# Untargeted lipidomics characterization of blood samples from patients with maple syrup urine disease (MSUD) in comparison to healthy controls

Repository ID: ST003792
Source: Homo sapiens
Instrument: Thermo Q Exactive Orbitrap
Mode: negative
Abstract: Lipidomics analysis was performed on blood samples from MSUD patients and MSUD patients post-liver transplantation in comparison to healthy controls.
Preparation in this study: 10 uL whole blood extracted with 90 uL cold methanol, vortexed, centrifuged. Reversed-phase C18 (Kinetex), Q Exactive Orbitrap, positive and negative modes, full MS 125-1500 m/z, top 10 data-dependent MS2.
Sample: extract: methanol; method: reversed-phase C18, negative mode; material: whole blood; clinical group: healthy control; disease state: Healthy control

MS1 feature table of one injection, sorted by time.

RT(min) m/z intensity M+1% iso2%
0.76 232.1200 1.2e4 - -
0.76 283.1106 1.2e4 - -
0.76 201.0614 9.8e3 - -
0.76 161.8931 9.5e3 - -
0.76 144.0484 8.9e3 - -
0.77 248.0800 2.9e5 5 -
0.77 249.1497 1.1e4 - -
0.77 205.1593 1.0e4 - -
0.77 184.1084 1.0e4 - -
0.77 193.0864 8.2e3 - -
0.77 129.0180 7.1e3 - -
0.77 447.1348 5.1e4 24 -
0.77 238.1561 1.5e4 - -
0.78 140.0454 1.0e4 - -
0.79 209.0928 2.5e4 - -
0.79 183.1382 1.8e4 - -
0.79 256.1204 1.3e4 - -
0.79 246.1357 1.1e4 - -
0.79 198.1243 1.0e4 - -
0.79 233.1407 9.5e3 - -
0.79 215.1286 9.1e3 - -
0.79 163.0504 8.9e3 - -
0.80 180.0770 3.2e4 - -
0.80 238.1196 3.1e4 - -
0.80 166.0612 2.3e4 - -
0.80 243.1348 1.9e4 - -
0.80 232.1090 1.6e4 - -
0.80 227.1399 1.5e4 - -
0.80 156.0768 1.4e4 - -
0.80 258.1359 1.4e4 - -
0.80 216.0886 1.3e4 - -
0.80 152.0900 1.2e4 - -
0.80 278.1513 1.1e4 - -
0.80 449.1507 9.9e3 - -
0.80 264.1720 9.5e3 - -
0.81 153.0659 4.8e4 - -
0.81 163.0616 2.4e4 - -
0.81 158.0813 2.0e4 - -
0.81 133.0509 1.6e4 - -
0.81 158.0714 1.4e4 - -
0.81 260.1406 1.2e4 - -
0.82 207.0884 1.2e4 - -
0.82 145.0759 1.0e4 - -
0.82 142.9237 8.8e3 - -
0.83 204.1138 4.6e4 - -
0.83 169.0610 2.8e4 - -
0.83 270.1462 2.4e4 - -
0.83 180.1134 2.0e4 - -
0.83 177.1025 2.0e4 - -
0.83 171.1130 1.9e4 - -
0.83 199.1082 1.8e4 - -
0.83 305.1620 1.3e4 - -
0.83 288.1820 1.3e4 - -
0.83 218.1296 1.3e4 - -
0.83 146.0349 1.2e4 - -
0.83 160.0871 1.1e4 - -
0.83 322.1775 1.1e4 - -
0.83 182.1178 1.0e4 - -
0.83 348.9988 9.5e3 - -
0.83 150.0662 1.7e5 - -
0.83 139.0865 4.8e4 - -
0.83 136.0504 3.7e4 - -
0.83 188.0822 3.5e4 - -
0.83 131.0352 3.3e4 - -
0.83 139.0501 2.8e4 - -
0.83 137.0345 2.7e4 - -
0.83 172.0971 2.5e4 - -
0.83 161.0711 1.8e4 - -
0.83 251.1151 1.5e4 - -
0.83 387.0266 1.3e4 - -
0.83 230.1044 1.2e4 - -
0.83 215.1034 1.1e4 - -
0.83 172.0617 1.1e4 - -
0.83 251.1515 1.0e4 - -
0.83 142.0399 1.0e4 - -
0.84 167.0817 8.1e4 - -
0.84 165.0660 6.8e4 - -
0.84 181.0975 6.8e4 - -
0.84 379.2494 6.2e4 32 -
0.84 162.0663 5.3e4 - -
0.84 144.0655 5.3e4 - -
0.84 209.1291 4.8e4 - -
0.84 206.0930 4.5e4 - -
0.84 222.1246 4.1e4 - -
0.84 257.1507 3.8e4 - -
0.84 191.0931 3.8e4 - -
0.84 224.1404 3.6e4 - -
0.84 194.0816 3.2e4 - -
0.84 211.1447 2.8e4 - -
0.84 177.0773 2.7e4 - -
0.84 157.0609 2.3e4 - -
0.84 221.1292 2.2e4 - -
0.84 175.0617 2.1e4 - -
0.84 264.1357 1.9e4 - -
0.84 152.0454 1.7e4 - -
0.84 240.1354 1.6e4 - -
0.84 222.0883 1.4e4 - -
0.84 204.0774 1.3e4 - -
0.84 198.0879 1.3e4 - -
0.84 194.1293 1.1e4 - -
